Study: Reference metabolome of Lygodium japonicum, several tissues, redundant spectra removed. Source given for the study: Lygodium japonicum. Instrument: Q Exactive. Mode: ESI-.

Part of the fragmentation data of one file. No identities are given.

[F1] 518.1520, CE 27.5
{61.988, 1000}

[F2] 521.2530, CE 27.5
{56.958, 207};{73.874, 209};{111.897, 215};{179.107, 384};{197.119, 1000};{223.134, 341};{241.109, 295};{258.799, 235};{396.125, 269};{461.944, 270}

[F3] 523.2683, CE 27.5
{69.036, 1000};{83.912, 97};{91.084, 94};{127.870, 232};{150.129, 111};{156.946, 97};{159.860, 326};{162.839, 259};{164.837, 198};{187.065, 90};{251.202, 117};{257.933, 281};{295.230, 168};{523.268, 150}

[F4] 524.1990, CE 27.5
{61.988, 1000}

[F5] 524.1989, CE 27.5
{61.988, 1000}

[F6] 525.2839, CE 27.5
{61.939, 96};{61.988, 134};{69.016, 1000};{69.926, 88};{88.912, 85};{263.777, 91}

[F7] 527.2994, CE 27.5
{117.035, 199};{119.050, 93};{145.030, 1000};{163.040, 63};{271.227, 90};{331.264, 113};{399.254, 290};{417.265, 114};{437.476, 36};{481.254, 45};{491.302, 649};{492.304, 61}

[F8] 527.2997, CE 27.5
{52.081, 562};{54.936, 656};{56.042, 568};{60.587, 596};{71.296, 1000};{82.285, 582};{85.628, 578}

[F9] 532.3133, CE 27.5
{54.050, 34};{61.988, 95};{78.959, 49};{121.029, 47};{127.008, 31};{149.061, 39};{152.997, 41};{153.066, 38};{196.896, 70};{244.860, 32};{253.093, 130};{253.217, 1000};{254.221, 55}

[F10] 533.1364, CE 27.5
{57.034, 24};{71.014, 44};{85.030, 104};{87.009, 20};{99.009, 22};{99.045, 22};{127.041, 16};{129.019, 111};{129.122, 12};{145.051, 54};{146.054, 19};{147.055, 24};{189.041, 15};{191.021, 79};{191.056, 1000};{192.060, 35};{254.103, 13};{377.757, 15}

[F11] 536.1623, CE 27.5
{59.014, 16};{61.988, 1000};{327.125, 14}

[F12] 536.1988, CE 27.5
{59.014, 372};{61.988, 1000};{71.014, 15};{123.082, 14};{189.129, 19};{207.140, 24};{429.218, 16}
